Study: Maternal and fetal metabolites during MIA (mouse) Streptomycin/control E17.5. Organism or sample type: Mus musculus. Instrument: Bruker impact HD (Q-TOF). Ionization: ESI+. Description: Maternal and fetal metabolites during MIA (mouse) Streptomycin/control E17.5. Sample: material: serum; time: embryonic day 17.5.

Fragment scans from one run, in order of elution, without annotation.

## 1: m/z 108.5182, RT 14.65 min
{"mz": [87.0042, 88.0066, 89.0019, 97.0110, 98.0110],
 "intensity": [37, 50, 36, 100, 96]}

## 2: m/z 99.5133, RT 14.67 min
{"mz": [74.9401, 79.0003, 79.9940, 88.0051, 96.0108, 97.0103, 98.0077],
 "intensity": [10, 5, 6, 28, 10, 100, 11]}

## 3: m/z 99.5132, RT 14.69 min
{"mz": [87.0029, 88.0055, 96.0104, 97.0100, 98.0072],
 "intensity": [10, 30, 23, 100, 21]}

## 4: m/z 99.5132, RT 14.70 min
{"mz": [79.9990, 87.0057, 88.0046, 88.0233, 96.0095, 97.0101, 97.0273, 98.0072],
 "intensity": [6, 47, 35, 16, 93, 100, 13, 19]}

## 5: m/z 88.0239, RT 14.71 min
{"mz": [77.0221, 77.9993, 86.0121],
 "intensity": [67, 100, 85]}

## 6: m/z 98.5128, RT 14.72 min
{"mz": [77.0025, 87.0044, 87.0300, 88.0036, 88.9728, 90.9467, 95.0126, 96.0098, 97.0111],
 "intensity": [7, 100, 6, 10, 7, 8, 7, 95, 49]}

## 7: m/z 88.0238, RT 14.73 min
{"mz": [77.9980, 85.9972, 86.0924, 88.0238],
 "intensity": [100, 100, 91, 97]}

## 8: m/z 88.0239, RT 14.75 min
{"mz": [85.0071, 86.0046],
 "intensity": [100, 97]}

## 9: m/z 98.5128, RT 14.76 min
{"mz": [78.0019, 87.0054, 88.9541, 89.0001, 90.9474, 95.0120, 96.0102, 97.0109],
 "intensity": [10, 100, 6, 4, 7, 8, 72, 17]}

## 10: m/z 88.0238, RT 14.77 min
{"mz": [77.9979, 86.0077, 86.0383],
 "intensity": [33, 100, 46]}

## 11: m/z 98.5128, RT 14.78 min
{"mz": [77.9993, 85.9958, 87.0045, 88.0033, 95.0303, 96.0095, 97.0127],
 "intensity": [4, 5, 100, 9, 5, 90, 31]}

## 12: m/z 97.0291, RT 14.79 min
{"mz": [86.0082, 87.0049, 87.0987, 94.0135, 95.0123],
 "intensity": [17, 100, 9, 7, 13]}

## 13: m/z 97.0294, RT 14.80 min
{"mz": [78.0009, 85.0081, 86.0069, 87.0056],
 "intensity": [8, 8, 6, 100]}

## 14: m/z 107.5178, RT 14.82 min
{"mz": [77.0024, 84.0128, 86.0067, 86.9994, 95.0128, 96.0107, 97.9537],
 "intensity": [50, 14, 100, 22, 68, 36, 27]}

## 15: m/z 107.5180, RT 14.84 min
{"mz": [77.9996, 86.0076, 87.0040, 93.0190, 95.0119, 96.0083, 97.9487, 98.0129, 101.9512, 104.0199],
 "intensity": [36, 99, 45, 100, 60, 31, 28, 64, 31, 67]}

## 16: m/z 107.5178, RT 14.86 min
{"mz": [84.0167, 85.0101, 86.0055, 87.0055, 90.9467, 95.0120, 95.0709, 96.0085, 99.0093, 104.0168, 105.0161],
 "intensity": [24, 20, 91, 55, 18, 100, 24, 48, 20, 45, 19]}

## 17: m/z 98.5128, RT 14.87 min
{"mz": [86.0071, 87.0050, 90.9485, 96.0099],
 "intensity": [6, 94, 5, 100]}

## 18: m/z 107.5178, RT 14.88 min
{"mz": [75.0109, 77.0012, 84.0190, 86.0074, 87.0038, 95.0067, 96.0099, 96.9509, 97.0299, 104.0370, 105.0312],
 "intensity": [50, 32, 55, 42, 82, 85, 100, 60, 34, 44, 39]}

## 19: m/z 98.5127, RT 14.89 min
{"mz": [78.0001, 86.0078, 87.0046, 90.9491, 95.0116, 96.0101, 97.0110],
 "intensity": [5, 7, 100, 8, 7, 94, 4]}

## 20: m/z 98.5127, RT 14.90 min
{"mz": [86.0076, 87.0051, 90.9482, 95.0102, 96.0103],
 "intensity": [9, 100, 5, 6, 89]}

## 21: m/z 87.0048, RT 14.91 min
{"mz": [76.9089, 77.0001, 77.9971, 87.0037],
 "intensity": [14, 22, 19, 100]}

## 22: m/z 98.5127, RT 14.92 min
{"mz": [86.0082, 87.0048, 90.9483, 95.0132, 96.0099],
 "intensity": [7, 79, 6, 7, 100]}

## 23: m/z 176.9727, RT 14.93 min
{"mz": [106.9914, 108.9574, 113.9605, 114.9730, 115.9579, 124.9694, 128.9536, 130.9696, 131.0060, 131.9773, 132.9642, 133.0503, 133.9936, 135.0088, 135.9412, 142.9640, 143.9495, 143.9855, 146.9591, 147.0986, 150.9866, 152.9370, 152.9781, 153.8111, 153.9335, 153.9515, 158.9613, 159.9629, 160.9819, 161.9810, 162.9799, 167.0282, 169.9527, 174.0039, 175.0172, 176.9734],
 "intensity": [7, 7, 10, 33, 7, 12, 38, 7, 8, 11, 7, 7, 10, 8, 14, 7, 9, 10, 9, 6, 6, 7, 12, 10, 15, 11, 77, 15, 8, 9, 13, 15, 9, 8, 9, 100]}

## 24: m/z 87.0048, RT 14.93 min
{"mz": [77.0014, 84.0179, 87.0047],
 "intensity": [100, 83, 97]}

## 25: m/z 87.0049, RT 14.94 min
{"mz": [85.9797, 86.0058, 86.0534, 87.0054],
 "intensity": [10, 100, 7, 60]}

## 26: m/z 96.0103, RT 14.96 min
{"mz": [78.0008, 86.0069, 87.0056, 90.9482, 96.0105],
 "intensity": [7, 7, 100, 6, 49]}

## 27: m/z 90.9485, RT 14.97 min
{"mz": [77.9991, 81.9386, 87.0051, 90.9507],
 "intensity": [36, 7, 100, 57]}

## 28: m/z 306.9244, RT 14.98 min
{"mz": [108.9587, 111.8684, 118.9450, 127.8670, 128.8769, 163.8784, 164.8936, 173.8737, 177.8649, 179.8756, 191.8866, 193.8460, 195.8763, 207.9000, 213.8886, 215.9025, 223.8514, 226.8904, 235.8739, 246.8602, 253.8804, 254.8868, 255.8783, 263.8735, 263.9012, 264.8710, 265.8767, 276.8932, 277.9030, 278.8868, 281.8733, 282.8840, 283.8738, 289.8747, 304.8888, 305.1578],
 "intensity": [11, 11, 13, 41, 10, 9, 13, 17, 27, 10, 14, 9, 9, 10, 19, 12, 11, 8, 31, 7, 100, 10, 19, 8, 11, 35, 9, 27, 8, 8, 28, 40, 14, 12, 12, 9]}

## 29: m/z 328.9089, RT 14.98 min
{"mz": [156.8651, 172.8664, 178.8959, 180.8862, 197.8919, 198.8983, 208.8857, 215.9019, 226.8927, 246.8607, 262.8816, 264.8727, 273.7361, 280.8869, 281.8844, 282.8833, 283.8857, 284.8885, 287.8905, 303.9229, 305.8935],
 "intensity": [4, 4, 5, 14, 12, 7, 9, 10, 13, 11, 5, 39, 4, 10, 6, 100, 8, 6, 4, 4, 5]}

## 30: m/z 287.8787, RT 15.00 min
{"mz": [154.8684, 155.8706, 159.9693, 164.8914, 166.8932, 172.8782, 178.8970, 180.8865, 187.8886, 190.8714, 197.8759, 198.8888, 199.8738, 200.9576, 207.8794, 208.8813, 214.9024, 216.8840, 218.8674, 225.8874, 226.8942, 236.8895, 237.9154, 238.8777, 238.8960, 245.8577, 245.8846, 246.8618, 262.8724, 263.8834, 264.8730, 268.8685, 280.8817, 281.8749, 282.8824, 284.8883],
 "intensity": [8, 7, 7, 7, 10, 11, 13, 47, 8, 24, 8, 8, 13, 7, 16, 7, 23, 11, 14, 7, 7, 16, 10, 8, 11, 10, 7, 47, 7, 8, 31, 11, 28, 11, 100, 8]}

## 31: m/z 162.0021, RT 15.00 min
{"mz": [74.9348, 83.9576, 89.9384, 90.9481, 93.9547, 97.9696, 98.9745, 113.9637, 114.9590, 115.9804, 116.9680, 118.9430, 119.9477, 119.9735, 123.9477, 131.9743, 132.9559, 133.9698, 134.9516, 136.9545, 137.9442, 141.9573, 148.9622, 149.9832, 150.9546, 150.9811, 153.9522, 154.9683, 155.9731, 159.9722],
 "intensity": [9, 9, 6, 29, 9, 100, 7, 74, 7, 51, 6, 10, 6, 6, 7, 44, 10, 18, 6, 19, 6, 43, 12, 11, 7, 5, 15, 11, 6, 53]}

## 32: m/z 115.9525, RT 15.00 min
{"mz": [74.9400, 90.9489, 91.9480, 100.9440, 108.9599, 113.9645],
 "intensity": [5, 100, 8, 22, 25, 34]}

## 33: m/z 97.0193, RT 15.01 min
{"mz": [78.0001, 86.0070, 87.0055, 90.9489, 95.0127],
 "intensity": [7, 14, 100, 8, 12]}

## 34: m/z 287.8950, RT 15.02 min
{"mz": [90.9498, 95.1100, 112.1224, 149.9852, 172.8676, 178.8750, 183.9855, 185.0565, 189.8751, 190.8714, 197.8961, 198.8790, 203.8591, 204.8636, 208.8864, 219.8789, 224.9034, 225.8958, 226.8942, 228.8971, 234.8618, 236.8757, 246.8639, 249.9094, 263.8644, 263.9083, 264.8381, 264.8734, 265.8792, 280.8833, 282.8344, 282.8874, 283.8788, 283.9112, 284.8931, 286.2561],
 "intensity": [6, 8, 10, 6, 15, 6, 9, 8, 8, 18, 12, 7, 7, 6, 37, 10, 13, 10, 72, 7, 7, 7, 16, 8, 7, 7, 11, 42, 6, 29, 7, 100, 17, 8, 7, 7]}
